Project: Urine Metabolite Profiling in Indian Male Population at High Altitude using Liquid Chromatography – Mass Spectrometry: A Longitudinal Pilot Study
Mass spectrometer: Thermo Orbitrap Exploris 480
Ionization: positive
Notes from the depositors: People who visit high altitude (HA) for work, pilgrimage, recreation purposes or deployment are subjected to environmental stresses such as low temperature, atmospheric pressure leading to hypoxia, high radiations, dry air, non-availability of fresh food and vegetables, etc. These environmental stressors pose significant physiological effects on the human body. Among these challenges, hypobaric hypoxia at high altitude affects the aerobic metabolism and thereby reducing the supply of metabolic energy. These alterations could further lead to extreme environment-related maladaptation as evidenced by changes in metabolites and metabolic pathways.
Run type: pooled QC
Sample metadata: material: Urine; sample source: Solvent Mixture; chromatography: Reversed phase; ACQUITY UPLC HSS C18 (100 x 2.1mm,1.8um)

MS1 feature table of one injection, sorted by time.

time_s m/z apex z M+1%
302 202.0478 6.0e6 - -
302 259.1656 5.6e6 - -
302 282.1454 5.6e6 - -
302 576.1298 5.0e6 1 29
302 251.1395 4.9e6 - -
302 277.1186 4.1e6 1 17
302 413.0440 3.6e6 1 17
302 179.0739 3.0e6 - -
302 303.1556 2.9e6 - -
302 396.1871 2.7e6 - -
302 242.0486 2.5e6 - -
302 334.1139 2.3e6 - -
302 330.1917 2.2e6 - -
302 318.1012 2.0e6 - -
302 328.1398 1.9e6 - -
302 168.1134 1.8e6 - -
303 118.0653 1.7e7 1 7
303 394.1716 1.2e7 1 19
303 366.1402 1.1e7 - -
303 411.2498 9.9e6 1 20
303 123.0443 5.3e6 - -
303 254.1028 5.0e6 - -
303 283.1294 4.5e6 - -
303 198.0586 3.1e6 - -
303 285.1338 3.1e6 - -
303 173.0811 3.0e6 - -
303 376.1246 2.2e6 - -
303 591.0941 2.0e6 - -
303 359.1245 1.9e6 - -
303 155.0705 1.8e6 - -
303 133.0525 1.7e6 - -
303 249.1125 1.7e6 - -
304 122.0602 1.1e7 1 8
304 267.1232 1.0e7 1 16
304 314.1968 8.8e6 1 19
304 320.1709 4.9e6 - -
304 165.0913 4.2e6 - -
304 398.2029 3.7e6 1 25
304 166.0865 2.7e6 - -
304 230.0485 2.5e6 - -
